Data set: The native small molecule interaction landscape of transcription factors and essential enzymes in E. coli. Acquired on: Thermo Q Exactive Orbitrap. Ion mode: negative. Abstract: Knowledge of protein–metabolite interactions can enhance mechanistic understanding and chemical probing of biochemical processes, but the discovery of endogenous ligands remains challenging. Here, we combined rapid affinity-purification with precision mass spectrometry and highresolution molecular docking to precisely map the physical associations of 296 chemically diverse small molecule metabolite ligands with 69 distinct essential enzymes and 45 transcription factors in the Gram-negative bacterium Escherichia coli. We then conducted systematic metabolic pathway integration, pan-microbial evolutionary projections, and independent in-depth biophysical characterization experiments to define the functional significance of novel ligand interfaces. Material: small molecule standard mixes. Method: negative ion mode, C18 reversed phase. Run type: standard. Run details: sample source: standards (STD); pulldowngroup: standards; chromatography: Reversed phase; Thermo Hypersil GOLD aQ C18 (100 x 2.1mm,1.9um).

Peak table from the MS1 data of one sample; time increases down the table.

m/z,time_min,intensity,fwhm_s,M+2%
574.867,9.51,4.3e4,18,-
385.259,9.51,4.1e4,27,-
329.233,9.51,3.9e4,11,-
367.248,9.51,3.8e4,6,-
153.091,9.54,4.8e4,12,-
393.213,9.54,4.2e4,41,-
453.926,9.54,4.0e4,27,-
403.233,9.56,3.9e4,11,-
465.272,9.58,3.4e4,8,-
432.231,9.63,4.3e4,6,-
228.204,9.63,3.9e4,7,-
243.066,9.63,3.8e4,28,-
508.517,9.66,4.0e4,13,-
345.228,9.66,3.6e4,11,-
413.181,9.66,3.6e4,9,-
225.149,9.66,3.4e4,16,-
634.891,9.68,4.3e4,18,-
640.839,9.68,3.8e4,9,-
431.264,9.68,3.5e4,7,-
438.891,9.70,3.3e4,11,-
413.254,9.70,2.9e4,10,-
339.144,9.71,4.3e4,17,-
547.275,9.71,3.6e4,10,-
172.993,9.71,3.3e4,6,-
521.913,9.75,4.3e4,20,-
227.053,9.75,4.1e4,25,-
231.123,9.75,3.8e4,11,-
416.895,9.75,3.6e4,13,-
336.941,9.80,3.4e4,6,-
549.327,9.82,3.4e4,6,-
467.303,9.82,3.3e4,4,-
319.176,9.82,3.2e4,6,-
383.316,9.83,3.6e4,10,-
581.317,9.83,3.6e4,4,-
